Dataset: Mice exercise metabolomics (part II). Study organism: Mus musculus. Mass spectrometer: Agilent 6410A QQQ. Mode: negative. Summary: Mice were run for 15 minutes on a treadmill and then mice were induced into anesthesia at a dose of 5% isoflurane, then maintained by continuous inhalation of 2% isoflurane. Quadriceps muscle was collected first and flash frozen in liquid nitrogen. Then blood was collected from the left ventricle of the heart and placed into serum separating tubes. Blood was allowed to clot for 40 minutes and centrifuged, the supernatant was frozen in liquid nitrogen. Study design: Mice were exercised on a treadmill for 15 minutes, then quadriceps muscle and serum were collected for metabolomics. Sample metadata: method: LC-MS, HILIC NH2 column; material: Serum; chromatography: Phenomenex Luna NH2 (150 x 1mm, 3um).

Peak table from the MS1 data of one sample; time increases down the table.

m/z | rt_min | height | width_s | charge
249.041 | 25.34 | 1.6e3 | 20 | -
456.835 | 25.34 | 9.9e2 | 196 | -
290.902 | 25.34 | 8.5e2 | 8 | -
208.074 | 25.35 | 1.7e3 | 7 | -
198.959 | 25.37 | 1.5e3 | 63 | -
253.023 | 25.37 | 1.0e3 | 17 | -
209.072 | 25.37 | 9.7e2 | 16 | -
248.049 | 25.37 | 7.6e2 | 26 | -
370.873 | 25.39 | 1.2e3 | 72 | -
331.923 | 25.39 | 1.1e3 | 56 | -
177.048 | 25.39 | 1.0e3 | 7 | -
412.830 | 25.39 | 7.8e2 | 71 | -
313.916 | 25.40 | 1.4e3 | 7 | -
233.052 | 25.40 | 1.4e3 | 5 | -
263.061 | 25.40 | 7.4e2 | 11 | -
176.934 | 25.45 | 1.1e3 | 55 | -
260.925 | 25.47 | 1.6e3 | 42 | -
176.985 | 25.47 | 8.8e2 | 15 | -
233.046 | 25.49 | 1.3e3 | 8 | -
352.860 | 25.50 | 1.1e3 | 32 | -
211.932 | 25.50 | 7.5e2 | 12 | -
313.911 | 25.52 | 1.3e3 | 8 | -
177.045 | 25.52 | 1.2e3 | 11 | -
325.021 | 25.52 | 9.7e2 | 13 | -
211.939 | 25.52 | 7.3e2 | 19 | -
290.906 | 25.54 | 9.7e2 | 13 | -
297.823 | 25.55 | 1.1e3 | 12 | -
248.982 | 25.57 | 1.3e3 | 20 | -
370.878 | 25.57 | 9.1e2 | 17 | -
98.960 | 25.57 | 7.6e2 | 12 | -
191.024 | 25.57 | 7.2e2 | 20 | -
352.866 | 25.59 | 1.0e3 | 6 | -
705.992 | 25.59 | 8.4e2 | 10 | -
198.956 | 25.60 | 1.2e3 | 12 | -
358.884 | 25.60 | 7.3e2 | 34 | -
121.038 | 25.62 | 7.7e2 | 7 | -
98.955 | 25.65 | 1.0e3 | 15 | -
293.893 | 25.65 | 1.0e3 | 12 | -
316.892 | 25.65 | 7.3e2 | 9 | -
192.074 | 25.65 | 6.9e2 | 7 | -
